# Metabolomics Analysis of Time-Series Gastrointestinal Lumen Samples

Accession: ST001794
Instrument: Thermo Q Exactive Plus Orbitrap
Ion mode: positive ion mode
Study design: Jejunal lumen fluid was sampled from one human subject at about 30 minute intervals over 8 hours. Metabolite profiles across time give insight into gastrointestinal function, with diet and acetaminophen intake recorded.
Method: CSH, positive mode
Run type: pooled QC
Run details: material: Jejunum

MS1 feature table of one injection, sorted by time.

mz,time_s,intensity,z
153.139,212,1.9e5,-
214.067,212,1.6e5,-
388.344,212,1.1e6,1
458.422,212,9.0e5,1
472.438,212,6.8e5,1
783.579,212,6.3e5,1
214.031,213,5.0e5,-
444.407,213,2.1e5,-
409.273,213,1.6e5,-
131.163,213,5.6e5,-
214.110,213,2.7e5,-
745.576,213,1.6e5,-
447.433,214,3.9e5,1
461.449,214,2.9e5,-
278.895,214,1.9e5,-
405.386,214,4.7e5,1
658.445,214,3.1e5,1
294.940,214,2.6e5,-
490.427,214,1.9e5,-
214.151,214,3.8e5,-
220.935,214,2.9e5,-
395.315,215,3.6e5,-
478.180,215,5.4e5,1
762.537,215,2.3e5,-
371.103,215,1.7e5,-
580.436,215,1.6e5,-
430.915,216,4.1e5,-
466.887,216,1.6e5,-
214.031,217,5.4e5,-
448.240,217,4.5e5,1
198.178,217,2.9e5,-
738.510,217,2.9e5,-
356.911,217,2.7e5,-
424.898,217,2.1e5,-
472.904,218,2.1e5,-
488.448,218,1.9e5,-
449.324,219,2.9e5,-
301.196,219,1.6e5,-
214.036,219,4.9e5,-
540.892,220,1.9e5,-
362.928,221,4.9e5,-
213.228,221,2.0e5,-
214.958,221,1.9e5,-
141.139,221,1.7e5,-
597.415,222,1.2e6,1
407.351,222,7.2e5,1
430.427,222,6.6e5,1
987.695,222,1.9e5,1
217.106,222,1.7e5,-
420.887,222,2.4e5,-
312.327,223,8.3e5,1
488.875,223,1.9e5,-
214.068,223,1.6e5,-
214.033,223,6.9e5,1
781.580,224,8.1e5,1
341.318,224,2.3e5,-
624.449,224,1.7e5,1
196.162,224,1.6e5,-
214.151,224,4.9e5,-
343.333,224,3.2e5,-
214.071,224,3.0e5,-
786.534,224,1.8e5,-
808.517,224,1.7e5,-
546.409,225,1.2e6,1
504.362,225,1.2e6,1
320.257,225,3.9e5,-
534.373,225,3.3e5,1
405.302,225,2.4e5,-
527.190,225,1.6e5,-
294.244,225,1.6e5,-
712.554,225,1.6e5,-
560.425,225,1.1e6,1
459.304,225,1.0e6,1
393.292,225,9.3e5,1
140.069,225,7.6e5,-
236.169,225,7.0e5,-
376.299,225,4.9e5,1
489.315,225,3.9e5,1
210.111,225,3.4e5,-
590.436,225,3.2e5,1
576.420,225,3.1e5,1
441.374,225,3.1e5,-
336.252,225,2.9e5,-
428.313,225,2.6e5,-
355.370,225,2.6e5,-
396.396,225,2.5e5,-
459.203,225,2.4e5,-
391.256,225,2.1e5,-
167.035,225,1.7e5,-
391.215,225,1.7e5,-
411.433,225,1.7e5,-
298.275,225,1.7e5,-
297.263,225,1.5e5,-
532.394,225,1.5e5,-
280.265,225,7.7e5,1
321.316,225,5.1e5,1
734.537,225,2.0e5,-
391.316,225,1.8e5,-
280.164,225,1.6e5,-
216.924,226,4.7e5,-
425.448,226,4.4e5,1
439.464,226,3.6e5,1
158.965,226,2.8e5,-
241.174,226,2.7e5,-
421.330,226,1.9e5,-
214.102,227,1.1e6,-
300.146,227,3.7e5,-
702.216,227,3.7e5,1
218.921,227,2.2e5,-
755.563,227,1.9e5,-
196.181,227,1.7e5,-
359.328,227,1.6e5,-
350.256,227,2.8e5,-
258.099,227,2.0e5,-
436.379,227,1.6e5,-
315.211,227,1.5e5,-
442.427,227,7.6e5,1
415.274,227,3.5e5,-
198.177,227,2.8e5,-
750.604,227,1.7e5,1
419.351,228,3.7e5,1
804.550,228,1.9e5,-
435.324,229,9.7e5,-
139.124,229,7.6e5,-
449.339,229,4.1e5,1
214.110,229,2.8e5,-
764.552,230,7.6e5,1
808.517,230,3.5e5,1
786.535,230,3.4e5,1
337.275,230,3.7e5,1
746.542,230,2.6e5,1
464.285,230,1.9e5,-
762.508,231,7.5e5,1
784.490,231,6.2e5,1
785.584,231,1.8e5,-
196.160,231,1.7e5,-
992.745,232,3.9e5,1
803.547,232,3.8e5,-
1020.774,232,1.9e5,-
214.113,232,1.9e5,-
466.382,232,1.8e5,-
429.242,232,6.8e5,-
214.030,232,4.4e5,-
747.591,232,3.9e5,1
997.700,232,3.3e5,1
585.415,232,8.6e5,1
159.012,232,8.4e5,-
714.509,232,2.4e5,1
603.467,232,2.3e5,1
589.452,232,2.1e5,-
547.405,232,1.6e5,-
502.346,233,3.8e5,1
580.460,233,1.5e5,-
306.280,234,6.4e5,1
710.538,234,3.2e5,1
436.329,234,2.6e5,-
852.478,234,2.3e5,-
757.552,234,2.0e5,-
722.515,234,3.5e5,1
198.178,234,2.6e5,-
265.254,234,1.8e5,-
463.355,234,1.7e5,-
464.433,234,1.6e5,-
314.307,235,2.9e5,-
214.035,235,6.8e5,-
214.144,235,3.3e5,-
142.004,235,3.3e5,-
460.365,236,5.2e5,1
597.415,236,2.2e5,1
214.068,236,1.9e5,-
753.580,236,1.6e5,1
488.396,236,1.9e5,-
214.149,237,5.9e5,-
506.423,237,5.4e5,1
420.407,237,1.7e5,-
520.438,237,3.8e5,1
442.303,237,3.4e5,1
472.904,237,2.3e5,-
534.875,237,1.6e5,-
608.879,237,1.5e5,-
360.325,238,2.2e5,1
457.273,238,1.8e5,1
252.047,238,1.6e5,-
488.875,238,1.6e5,-
441.299,239,1.1e6,-
214.146,239,5.9e5,-
362.928,240,5.2e5,-
937.584,240,1.9e5,1
466.887,240,1.6e5,-
352.899,240,2.9e5,-
420.887,240,2.6e5,-
430.245,240,1.9e5,-
424.898,240,1.8e5,-
540.892,241,2.2e5,-
294.940,241,2.2e5,-
962.676,242,6.1e5,1
214.120,242,1.6e5,-
356.911,242,3.0e5,-
135.102,243,5.6e5,-
736.554,243,2.8e5,1
729.581,244,6.4e5,1
734.536,244,1.7e5,1
214.036,244,5.0e5,-
686.538,244,1.8e5,1
414.302,244,1.8e5,-
397.384,245,1.3e6,1
594.475,245,1.1e6,1
1175.873,245,9.3e5,1
667.419,245,8.3e5,1
214.032,245,6.7e5,-
489.480,245,4.4e5,1
615.405,245,4.3e5,1
488.448,245,2.5e5,-
433.417,245,6.6e5,1
475.464,245,6.1e5,1
714.569,245,2.3e5,1
552.199,246,5.4e5,1
142.004,246,3.6e5,-
989.710,246,2.2e5,1
481.378,246,1.7e5,1
196.181,246,1.7e5,-
214.149,246,6.1e5,1
214.030,246,4.3e5,-
796.527,246,2.5e5,1
840.491,246,1.5e5,-
716.570,247,3.9e5,1
698.560,247,1.7e5,-
214.068,248,1.8e5,-
804.550,248,1.7e5,-
466.887,248,1.7e5,-
131.163,249,5.4e5,-
608.468,249,1.6e5,-
346.882,249,1.7e5,-
562.405,249,5.2e5,1
604.452,249,5.1e5,1
517.347,249,4.5e5,1
618.468,249,3.8e5,1
738.508,250,5.4e5,1
760.490,250,4.6e5,1
196.182,250,1.7e5,-
698.514,250,1.7e5,1
712.554,251,1.3e6,1
729.581,251,5.2e5,1
306.281,251,3.9e5,1
734.536,251,3.6e5,1
757.612,251,1.7e5,-
756.519,251,2.1e5,-
828.478,251,2.0e5,-
757.522,251,1.7e5,-
694.543,252,2.4e5,1
776.236,253,2.1e5,1
430.245,253,2.0e5,-
710.521,253,1.5e5,-
214.036,254,4.7e5,-
675.547,254,3.7e5,1
214.103,254,1.0e6,-
742.542,254,9.7e5,1
764.523,254,2.7e5,1
786.506,255,2.1e5,-
214.145,256,4.2e5,-
601.446,256,3.9e5,1
278.894,256,1.9e5,-
806.558,256,1.6e5,1
214.148,256,6.6e5,-
712.554,256,3.4e5,1
804.552,257,1.9e5,1
340.359,259,3.8e5,1
870.656,259,3.8e5,1
678.510,259,2.3e5,-
444.407,259,1.7e5,-
214.068,259,1.6e5,-
366.375,260,5.2e5,1
751.323,260,3.1e5,1
609.331,260,2.3e5,-
819.312,260,1.6e5,-
741.295,260,1.6e5,-
605.319,260,1.6e5,-
615.348,260,6.1e5,1
537.333,260,4.7e5,1
350.256,260,2.7e5,-
541.344,260,2.2e5,-
516.464,260,2.0e5,-
683.336,260,1.8e5,-
530.480,260,6.3e5,1
677.319,260,2.6e5,-
869.652,261,5.9e5,-
214.075,261,5.0e5,-
638.436,261,2.1e5,1
961.753,261,1.5e5,1
582.374,261,3.0e5,1
624.420,261,2.9e5,1
780.558,261,2.8e5,1
710.494,261,2.2e5,-
711.497,261,1.9e5,-
539.328,261,1.8e5,-
810.576,262,3.2e5,1
472.474,262,2.3e5,-
466.300,262,1.7e5,1
196.181,262,1.7e5,-
732.564,262,1.6e5,-
429.374,262,9.7e5,1
182.191,262,6.2e5,-
748.557,262,4.0e5,1
534.454,262,4.0e5,1
925.754,262,3.6e5,1
125.108,262,3.4e5,-
448.392,262,3.2e5,-
449.397,262,2.1e5,-
336.252,262,1.9e5,-
492.442,263,2.8e5,1
214.958,263,1.9e5,-
213.229,263,1.8e5,-
214.114,263,1.6e5,-
472.438,264,9.2e5,1
469.367,264,7.7e5,1
427.380,264,4.3e5,1
444.407,264,3.8e5,1
514.485,264,2.7e5,1
214.071,264,2.5e5,-
390.338,264,5.9e5,1
449.362,264,5.3e5,1
435.396,264,3.7e5,1
158.965,264,3.0e5,-
442.356,264,2.3e5,1
431.354,264,2.8e5,1
415.274,265,2.4e5,-
216.924,265,4.8e5,-
188.055,265,2.9e5,-
804.555,265,2.7e5,-
704.525,265,2.2e5,-
196.180,265,1.8e5,-
131.163,266,5.8e5,-
218.921,266,1.8e5,-
772.552,266,2.8e5,1
736.552,267,3.0e5,1
548.470,267,2.5e5,1
754.541,267,2.3e5,1
758.534,267,2.2e5,1
414.302,267,2.2e5,-
759.628,267,1.6e5,-
447.349,268,9.0e5,1
469.331,268,7.0e5,1
441.336,268,2.4e5,1
457.310,268,2.2e5,-
352.899,269,2.3e5,-
140.069,269,1.7e5,-
214.068,270,1.8e5,-
214.116,270,1.5e5,-
462.149,270,6.0e5,1
430.915,270,5.2e5,-
356.911,270,3.1e5,-
540.892,270,2.4e5,-
318.242,270,2.2e5,-
217.106,270,1.6e5,-
398.899,270,1.6e5,-
252.047,270,2.0e5,-
488.874,270,1.6e5,-
214.145,271,4.2e5,-
472.904,271,2.7e5,-
414.870,271,1.6e5,-
294.940,271,2.2e5,-
781.560,271,1.9e5,-
196.181,271,1.6e5,-
688.554,272,4.6e5,-
689.559,272,3.6e5,1
224.202,272,2.2e5,-
730.541,272,1.0e6,1
714.554,273,1.0e6,-
225.210,273,1.9e5,-
718.541,273,4.9e5,1
696.543,273,2.7e5,-
570.550,274,2.2e5,1
808.574,274,2.1e5,1
214.068,274,1.7e5,-
736.548,275,9.9e5,1
758.533,275,6.9e5,1
759.628,275,5.0e5,1
632.531,275,4.5e5,1
894.510,275,1.6e5,1
576.468,276,8.4e5,1
696.560,276,6.1e5,1
214.145,276,5.9e5,-
618.515,276,5.1e5,1
561.397,276,2.1e5,1
531.410,276,1.2e6,1
553.392,276,1.1e6,1
414.302,276,2.9e5,1
826.521,276,2.6e5,1
436.329,277,1.9e5,-
778.540,277,2.4e5,-
214.071,277,2.3e5,-
214.113,277,1.6e5,-
142.004,278,3.9e5,-
734.581,278,2.7e5,1
252.047,278,1.5e5,-
806.573,279,8.1e5,1
214.148,279,6.6e5,-
802.539,279,4.4e5,-
803.546,279,3.9e5,-
140.069,279,1.5e5,-
